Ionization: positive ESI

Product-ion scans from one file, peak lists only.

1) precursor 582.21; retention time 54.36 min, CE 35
573.41:999 572.55:254 569.67:204 567.21:470 566.47:160 564.43:471 537.39:752 522.36:897 510.13:157 509.16:258 502.10:186 501.04:685 488.46:125 457.09:108 442.29:439 435.40:411 424.22:521 329.35:137

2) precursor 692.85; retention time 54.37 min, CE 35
684.74:84 683.65:784 682.98:405 680.98:122 679.56:274 678.50:344 677.60:456 676.58:149 675.42:999 674.09:235 648.20:97 632.87:89 631.69:103 623.36:93 621.68:82 608.50:79 606.98:108 473.33:88

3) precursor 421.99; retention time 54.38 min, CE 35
421.68:832 415.66:549 414.51:292 413.57:576 412.53:599 411.53:515 410.30:320 405.10:528 404.01:726 402.78:321 396.79:469 395.89:496 379.94:338 378.94:819 377.91:567 377.00:460 352.85:382 331.85:999

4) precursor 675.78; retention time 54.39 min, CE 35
666.41:167 665.70:197 662.16:999 661.42:251 660.06:116 659.07:99 658.14:409 657.36:788 633.66:760 630.76:150 629.54:121 611.16:225 528.83:142 460.41:167 440.20:105 353.20:144 345.29:181 274.23:371

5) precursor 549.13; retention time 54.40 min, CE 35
537.20:499 536.44:75 531.28:286 530.67:76 507.58:369 485.75:61 484.46:999 476.51:83 475.55:454 420.44:701 411.94:199 411.22:62 406.30:267 403.44:182 394.22:69 355.41:101 330.36:694 227.09:135

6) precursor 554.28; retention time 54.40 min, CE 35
545.47:560 544.83:999 542.18:980 540.86:137 539.87:149 538.68:459 536.22:478 497.46:282 492.85:164 491.81:189 490.64:260 484.43:805 475.47:703 420.38:875 413.37:275 411.46:281 406.29:270 355.43:150

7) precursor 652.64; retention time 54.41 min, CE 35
643.58:904 642.71:766 641.31:395 640.46:553 637.68:999 636.21:777 635.26:653 634.51:580 626.82:194 611.74:176 610.43:174 608.78:303 607.71:205 589.06:190 579.66:279 575.65:261 533.03:201 520.99:242

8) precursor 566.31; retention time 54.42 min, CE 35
557.57:840 556.72:759 555.76:480 554.68:883 553.65:521 551.92:403 550.97:999 550.36:256 548.64:641 547.64:415 539.25:409 523.05:587 521.59:596 510.22:299 508.79:406 507.58:261 498.05:325 493.96:259

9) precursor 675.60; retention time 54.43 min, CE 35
666.04:249 662.10:999 661.30:152 660.13:118 658.28:466 657.39:707 656.72:178 634.04:188 633.33:480 631.11:123 629.32:150 615.60:130 611.71:212 610.78:146 460.45:157 353.18:153 345.37:207 274.21:356

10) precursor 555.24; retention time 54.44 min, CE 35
546.30:350 545.42:999 542.83:423 539.92:343 537.34:371 536.53:278 528.69:283 526.66:187 511.65:316 510.47:257 503.22:200 496.08:197 489.37:207 486.87:218 484.00:252 482.54:218 475.35:225 420.78:242

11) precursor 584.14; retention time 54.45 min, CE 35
574.99:398 574.24:999 572.12:259 571.12:121 568.63:368 566.32:145 565.51:402 540.81:146 539.44:198 525.34:150 524.47:148 523.41:295 522.29:229 511.70:103 510.73:131 443.35:102 435.30:122 424.14:176

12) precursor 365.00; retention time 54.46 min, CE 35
364.75:538 362.64:245 361.79:406 358.63:291 356.25:342 354.48:197 353.14:210 350.24:299 346.96:264 346.06:230 338.80:412 323.07:198 321.86:435 320.88:999 319.84:240 307.11:244 294.79:207 292.93:211

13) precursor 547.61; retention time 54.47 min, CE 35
547.70:315 539.10:298 538.13:999 537.36:268 536.35:506 535.14:400 532.80:367 531.48:277 530.74:578 528.93:557 505.13:689 504.05:547 503.18:486 490.08:335 483.62:315 482.48:413 474.83:278 473.88:309

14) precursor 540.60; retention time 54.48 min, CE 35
529.66:719 525.98:343 525.02:370 480.11:374 479.22:168 474.19:867 473.32:334 467.96:289 460.45:540 456.56:782 455.91:282 450.48:707 449.80:264 432.45:245 345.29:317 288.41:184 274.23:999 175.18:207

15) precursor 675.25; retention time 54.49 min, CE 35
666.05:340 662.07:999 661.40:542 659.88:204 658.18:449 657.50:594 656.88:421 633.49:772 632.68:157 631.27:184 629.16:205 615.54:167 610.88:209 529.10:200 460.51:213 353.19:230 345.30:226 274.15:422

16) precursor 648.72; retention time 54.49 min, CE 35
639.98:148 639.28:999 636.35:94 634.21:111 633.32:273 632.46:186 630.51:504 629.58:85 628.39:95 591.44:95 578.28:135 575.48:358 574.83:121 529.00:372 519.84:95 460.45:176 353.20:87 345.29:156

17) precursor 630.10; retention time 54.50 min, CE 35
629.89:184 620.88:999 618.63:211 617.60:371 616.74:138 615.65:162 614.53:607 613.31:152 612.46:253 611.54:227 610.78:171 609.78:165 603.46:156 586.22:173 585.26:262 571.38:181 555.93:181 288.31:196

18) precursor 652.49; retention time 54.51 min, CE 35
652.11:260 644.46:179 643.69:526 642.84:999 641.62:186 640.74:361 638.10:404 635.49:860 634.79:403 634.18:439 608.77:249 607.80:210 595.36:202 593.66:301 589.05:281 577.96:218 569.12:255 533.31:177

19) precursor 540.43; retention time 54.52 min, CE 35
529.70:871 525.80:628 524.86:384 522.06:209 480.10:399 474.09:934 473.43:166 467.87:397 460.46:630 456.47:764 455.72:211 450.46:852 449.54:197 432.87:339 345.26:297 288.31:203 274.16:999 175.13:177

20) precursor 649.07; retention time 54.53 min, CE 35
639.45:999 633.49:462 631.52:45 630.48:312 628.34:126 604.36:54 589.44:54 578.33:118 576.61:46 575.32:456 557.37:82 531.41:50 528.92:406 519.87:85 460.43:189 352.97:87 345.33:105 274.27:59

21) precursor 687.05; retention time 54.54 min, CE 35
678.73:462 678.02:512 677.28:903 674.90:405 672.70:366 671.72:452 669.44:628 668.77:999 668.09:409 667.16:444 643.22:301 626.62:389 625.13:298 622.84:304 622.13:333 617.22:354 615.98:392 600.24:309

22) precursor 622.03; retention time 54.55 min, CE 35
613.01:999 612.00:238 610.80:347 609.87:230 608.88:507 607.42:201 606.56:220 605.62:296 604.14:658 603.25:204 601.89:187 594.94:218 580.18:239 577.49:242 560.41:541 533.69:204 508.33:432 506.75:196

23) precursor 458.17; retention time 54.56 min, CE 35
451.58:300 450.64:223 449.60:413 448.54:999 445.91:362 441.61:654 440.47:630 439.47:470 418.98:227 416.94:364 415.94:228 414.84:461 413.80:714 403.97:237 396.92:242 380.97:328 329.24:397 301.13:221

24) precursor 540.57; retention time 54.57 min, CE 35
529.61:653 525.96:511 524.72:369 522.92:149 479.98:382 473.89:999 468.05:259 460.36:465 456.47:863 455.74:148 450.44:708 432.69:359 422.52:165 345.22:247 288.30:161 274.24:849 230.75:139 175.06:160

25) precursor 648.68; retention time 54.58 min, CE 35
640.01:134 639.26:999 633.35:888 630.43:680 628.32:357 578.27:163 575.38:744 557.34:118 537.21:84 531.38:81 528.92:686 519.66:114 513.65:94 460.43:292 440.35:91 353.24:130 345.37:183 274.18:150

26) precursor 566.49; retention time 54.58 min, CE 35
558.02:207 557.20:439 556.32:523 554.60:999 553.89:349 551.63:603 550.95:735 550.16:460 549.16:189 548.18:285 546.26:162 521.66:178 509.99:150 508.99:216 507.16:178 506.04:317 502.09:193 498.07:150

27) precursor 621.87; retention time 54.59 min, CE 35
621.93:156 615.75:124 613.62:185 612.59:999 610.45:142 609.51:414 606.96:153 605.98:317 604.59:175 603.64:591 581.07:118 579.41:134 577.65:440 559.77:151 558.91:136 550.24:118 508.46:324 493.83:169

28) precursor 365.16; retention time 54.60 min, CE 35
362.39:338 359.23:646 356.02:311 355.30:543 353.09:585 347.36:655 341.56:429 339.89:464 338.81:703 336.94:386 323.26:395 321.90:826 320.79:999 319.88:379 305.25:333 293.98:268 292.88:289 276.78:296

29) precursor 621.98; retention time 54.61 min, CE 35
621.82:425 613.30:542 612.58:953 610.02:517 607.07:846 605.94:645 604.52:807 603.63:999 602.46:363 579.59:391 577.32:422 564.75:498 557.22:359 550.02:358 547.78:371 508.52:506 494.19:394 460.24:495

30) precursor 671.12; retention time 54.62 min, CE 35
662.59:261 661.85:151 653.26:77 599.49:69 598.41:116 555.41:41 458.06:380 364.99:999 356.15:58

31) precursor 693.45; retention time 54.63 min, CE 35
684.82:250 683.85:481 682.01:275 680.37:315 679.28:424 677.47:242 676.47:245 675.67:999 674.79:425 673.33:176 649.85:206 648.80:183 633.36:161 628.87:173 624.54:161 623.23:159 620.48:290 608.12:163

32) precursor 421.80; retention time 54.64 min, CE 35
421.84:463 415.06:262 412.12:999 408.52:214 406.45:242 405.05:461 403.87:375 402.88:318 397.87:284 396.02:330 379.06:610 378.05:379 376.99:446 352.77:258 350.80:232 348.69:213 331.70:238 330.91:407

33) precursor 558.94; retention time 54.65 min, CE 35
550.27:299 549.48:503 548.58:252 546.56:235 544.14:256 543.32:286 541.31:296 540.42:492 538.85:216 532.29:147 514.98:193 513.92:137 501.90:191 501.02:999 497.71:154 484.65:145 443.51:147 345.20:224

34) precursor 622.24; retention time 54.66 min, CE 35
622.02:266 613.65:370 612.85:999 611.98:510 610.02:387 608.19:342 606.82:392 604.43:425 603.73:280 578.52:413 577.50:253 565.37:248 564.66:353 560.87:256 555.21:267 548.89:305 547.54:377 494.70:270

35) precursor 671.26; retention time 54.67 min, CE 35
662.99:154 662.16:278 659.90:78 658.82:71 657.70:54 654.05:55 653.36:78 652.62:55 628.59:55 626.69:59 607.37:77 599.45:69 598.61:124 597.05:71 581.98:59 458.20:308 365.82:134 365.08:999

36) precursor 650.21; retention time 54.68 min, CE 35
641.37:711 640.47:797 638.65:269 637.68:382 636.09:257 635.46:390 634.75:270 633.48:329 632.45:999 630.10:263 607.25:194 606.38:236 605.51:377 580.98:261 576.45:174 575.29:314 531.53:206 530.62:381

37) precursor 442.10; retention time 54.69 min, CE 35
442.15:468 435.60:484 434.20:298 433.09:999 432.03:638 429.54:528 427.16:311 426.48:256 425.23:411 424.37:326 423.53:572 421.42:299 415.56:296 398.96:359 397.86:296 385.88:273 369.77:240 367.91:252

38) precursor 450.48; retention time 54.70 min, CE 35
444.58:416 441.14:854 438.81:407 438.09:697 435.51:556 433.26:471 432.14:638 424.76:999 423.56:336 410.74:366 406.78:980 405.78:600 394.89:300 393.88:362 377.76:278 362.79:344 359.93:526 345.56:324

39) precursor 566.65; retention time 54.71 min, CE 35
557.54:355 556.46:435 555.46:221 554.63:558 554.02:187 551.55:999 550.37:488 549.27:140 548.10:197 545.91:116 522.56:100 510.22:101 509.10:133 507.82:272 506.21:273 503.19:115 502.11:293 492.88:102

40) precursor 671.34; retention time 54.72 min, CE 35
662.13:519 661.51:52 656.19:64 653.40:79 652.55:42 606.21:42 598.32:173 484.54:51 457.91:422 422.39:48 364.88:999 356.11:63

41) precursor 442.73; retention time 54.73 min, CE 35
442.76:999 435.63:250 433.72:717 432.97:925 431.72:740 430.39:668 428.23:358 427.32:529 426.22:515 425.26:474 424.37:792 415.78:459 400.60:365 398.87:572 398.06:550 386.07:302 255.28:368 254.65:258

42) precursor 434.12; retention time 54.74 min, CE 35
425.55:610 424.59:721 423.46:484 420.79:279 416.13:499 408.67:520 407.54:999 405.85:281 390.79:878 389.86:807 389.18:291 380.01:279 379.27:333 377.27:295 364.91:459 363.89:568 362.79:476 361.85:684

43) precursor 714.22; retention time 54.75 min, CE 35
704.71:999 702.21:732 701.35:431 700.40:760 699.30:762 697.95:759 696.37:401 671.18:402 669.22:334 653.48:344 651.88:586 650.42:508 647.94:320 641.76:286 639.78:302 636.08:307 625.16:315 623.85:376

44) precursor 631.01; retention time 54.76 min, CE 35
622.26:440 621.41:999 619.26:319 615.82:405 613.99:179 613.26:411 612.24:435 588.83:340 587.88:187 571.50:310 569.30:211 568.15:207 566.88:175 561.54:241 525.21:268 493.16:179 465.96:169 455.81:182

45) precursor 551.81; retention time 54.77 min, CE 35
551.74:347 546.60:318 543.60:401 542.95:461 542.16:999 540.03:350 537.87:307 536.80:404 535.40:340 534.26:705 533.34:888 531.87:589 507.89:609 506.80:465 485.20:320 481.67:438 480.08:488 479.30:409

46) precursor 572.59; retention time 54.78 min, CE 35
564.19:115 563.16:999 562.16:198 560.22:490 557.18:200 556.27:152 555.34:87 554.33:251 530.13:96 528.18:130 515.91:82 512.90:77 512.25:129 510.27:132 508.10:115 506.87:85 497.65:185 482.04:124

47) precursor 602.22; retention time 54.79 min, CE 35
602.38:60 593.04:999 590.52:640 589.35:116 588.18:68 587.34:53 586.35:109 585.41:104 584.60:128 583.83:56 558.03:87 534.25:77 530.32:56 529.14:54 514.13:118 512.06:50 485.42:67 443.46:169

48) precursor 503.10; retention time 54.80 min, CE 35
495.07:252 494.34:496 493.66:999 491.69:633 490.84:521 489.88:265 488.70:288 487.88:369 487.11:205 485.48:695 484.62:765 477.64:225 476.81:307 462.74:218 460.50:220 458.69:424 434.40:199 433.31:307

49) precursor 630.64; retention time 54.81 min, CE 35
622.08:392 620.92:999 619.08:427 618.13:143 617.27:168 614.57:305 613.18:209 612.21:382 588.38:169 586.39:213 573.89:289 570.88:143 570.09:209 568.89:142 560.57:133 556.72:192 554.75:158 552.38:134

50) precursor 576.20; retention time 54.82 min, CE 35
575.94:58 566.84:148 563.57:91 560.10:75 559.14:211 558.37:729 557.67:149 511.76:51 500.91:358 494.81:52 461.37:290 460.36:688 434.71:71 432.90:52 346.36:199 345.26:999 310.36:50 175.11:59

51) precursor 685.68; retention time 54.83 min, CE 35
677.22:268 676.45:999 675.67:985 673.31:297 672.18:278 670.11:376 668.22:621 667.57:311 666.94:589 643.12:330 641.22:432 626.73:245 623.85:252 621.67:223 617.37:224 612.34:301 557.02:207 473.49:227

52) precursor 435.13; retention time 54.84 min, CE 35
434.75:400 429.67:202 426.09:999 420.55:259 419.41:166 417.20:254 416.27:173 408.64:320 393.04:302 391.83:400 390.67:675 380.77:166 378.82:169 364.81:270 363.83:213 362.79:665 345.78:172 344.82:197

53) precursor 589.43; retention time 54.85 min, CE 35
580.69:184 579.69:321 578.64:105 577.67:173 576.82:289 574.91:98 573.21:196 572.45:303 571.59:492 570.77:258 547.26:130 545.97:172 544.91:237 518.46:99 500.79:101 475.94:110 361.33:999 344.32:107

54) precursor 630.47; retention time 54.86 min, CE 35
630.72:315 621.87:777 620.98:933 619.73:298 618.22:653 616.87:523 615.22:400 614.25:518 613.00:286 612.28:999 610.86:261 588.43:400 586.57:277 571.44:262 567.69:263 557.18:278 555.55:237 550.64:224

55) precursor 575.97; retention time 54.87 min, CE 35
567.14:106 566.26:121 563.92:82 559.79:138 558.48:999 557.88:282 532.35:45 531.34:42 516.23:61 500.95:530 461.32:185 460.43:540 433.27:50 401.17:48 346.31:93 345.27:789 302.13:47 175.10:68

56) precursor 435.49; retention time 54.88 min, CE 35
427.13:151 426.00:999 423.33:134 420.70:95 418.24:162 417.24:190 408.65:180 392.98:92 391.97:111 391.03:114 378.33:94 376.96:82 364.98:109 363.79:108 363.02:143 345.88:261 331.97:179 288.31:147

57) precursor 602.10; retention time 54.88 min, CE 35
593.62:166 592.84:999 590.33:406 589.37:70 586.91:80 585.78:73 584.19:157 539.99:44 514.12:59 443.39:182 401.21:64 374.35:53 300.21:89

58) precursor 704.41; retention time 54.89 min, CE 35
704.76:262 696.41:283 695.64:633 694.89:658 692.83:244 691.72:608 690.61:291 688.73:520 688.08:807 686.06:999 684.23:407 661.43:402 660.51:296 659.65:519 641.68:383 637.52:248 631.64:481 630.09:390

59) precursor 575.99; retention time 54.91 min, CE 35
563.97:60 558.56:999 557.70:56 501.04:507 461.22:113 460.46:157 345.23:196

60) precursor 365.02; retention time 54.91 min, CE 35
364.69:999 362.54:297 359.81:281 358.81:309 355.62:325 354.78:272 353.24:290 350.45:305 346.84:385 341.64:205 338.85:238 336.95:262 321.84:609 320.82:935 319.74:280 308.10:269 292.48:266 276.88:245

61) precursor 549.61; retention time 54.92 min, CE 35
540.38:227 537.38:999 536.75:231 532.29:236 508.79:213 507.74:378 484.59:756 476.49:226 475.52:403 420.86:292 420.19:568 411.97:251 406.45:529 403.53:292 394.53:129 355.31:141 330.43:396 227.09:164

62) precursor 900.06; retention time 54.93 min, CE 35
887.85:999 881.85:44 684.70:121 683.85:141 683.18:52 675.94:78 675.05:214 661.96:80 653.06:51 648.25:78 633.55:69

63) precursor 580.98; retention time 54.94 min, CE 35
573.76:190 572.03:604 571.17:721 569.82:193 568.62:999 566.53:306 565.62:623 563.20:347 562.24:362 536.95:387 523.43:255 522.40:246 517.82:194 508.79:231 507.72:290 501.53:500 500.78:750 472.90:493

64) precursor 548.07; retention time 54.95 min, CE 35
536.86:40 535.62:999 532.90:44 529.67:244 526.97:115 503.62:48 490.49:323 484.12:45 475.53:52 441.82:60 362.01:67 361.32:121 262.14:60

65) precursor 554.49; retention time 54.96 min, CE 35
545.13:249 542.50:599 541.78:136 539.21:96 537.09:83 536.10:77 484.98:312 484.29:551 481.26:86 476.41:157 475.39:638 420.42:999 412.04:196 411.25:138 406.46:409 402.45:126 355.43:124 227.10:116

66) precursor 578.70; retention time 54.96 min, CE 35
579.00:333 570.03:317 569.09:812 568.15:451 567.20:275 566.35:621 564.18:247 563.24:999 562.16:217 561.09:665 560.15:589 552.51:248 535.58:270 533.61:387 506.75:639 505.96:254 487.92:281 439.74:239

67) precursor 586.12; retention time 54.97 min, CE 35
576.61:532 575.44:179 573.82:999 571.34:388 570.32:580 569.51:313 568.34:360 567.46:275 544.54:270 543.45:186 541.41:196 527.52:291 525.53:144 524.16:251 521.50:178 513.52:197 511.89:250 495.97:206

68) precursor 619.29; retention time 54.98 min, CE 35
618.93:487 610.68:599 609.69:840 607.22:999 605.34:266 604.44:325 603.41:965 602.32:324 601.29:818 600.56:280 575.67:404 562.14:443 558.35:397 557.03:475 555.13:359 541.32:611 489.86:280 407.16:321

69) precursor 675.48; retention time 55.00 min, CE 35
665.81:249 662.07:999 661.21:149 660.05:130 658.66:114 658.03:304 657.28:867 633.54:675 630.99:113 629.29:104 615.48:151 611.58:146 610.78:151 529.10:146 460.36:162 353.22:158 345.32:181 274.20:330

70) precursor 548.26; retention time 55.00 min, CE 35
541.71:48 537.67:143 536.50:334 535.66:999 530.38:64 529.62:202 508.44:195 490.47:380 484.46:194 482.53:56 481.02:65 475.50:132 474.77:51 441.94:114 440.63:48 393.07:71 361.52:285 352.19:59

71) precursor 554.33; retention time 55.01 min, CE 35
545.13:265 543.99:113 542.28:852 541.41:100 536.35:149 535.73:72 484.54:846 481.47:96 476.52:114 475.44:767 420.49:999 413.49:75 411.52:364 406.46:393 402.34:240 355.24:92 260.25:78 227.20:143

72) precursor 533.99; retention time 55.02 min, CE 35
526.05:288 525.01:449 524.36:455 522.08:371 521.30:339 519.82:316 518.85:422 518.15:436 517.38:561 516.21:999 515.25:626 508.39:274 490.52:351 489.38:400 477.02:567 475.37:345 473.81:322 461.86:332

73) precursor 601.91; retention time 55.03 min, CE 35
593.68:108 592.87:999 590.39:478 589.34:100 586.61:111 585.46:56 584.44:116 583.79:138 582.86:57 538.50:46 534.39:68 528.29:41 514.02:48 468.32:44 467.14:44 443.22:156 374.32:87 300.10:125

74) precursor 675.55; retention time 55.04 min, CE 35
666.53:100 665.72:192 662.09:999 661.24:232 658.94:183 658.02:326 657.30:905 633.61:672 632.48:91 631.17:141 629.53:129 611.71:175 608.21:103 529.06:144 460.43:169 353.20:126 345.29:165 274.24:355
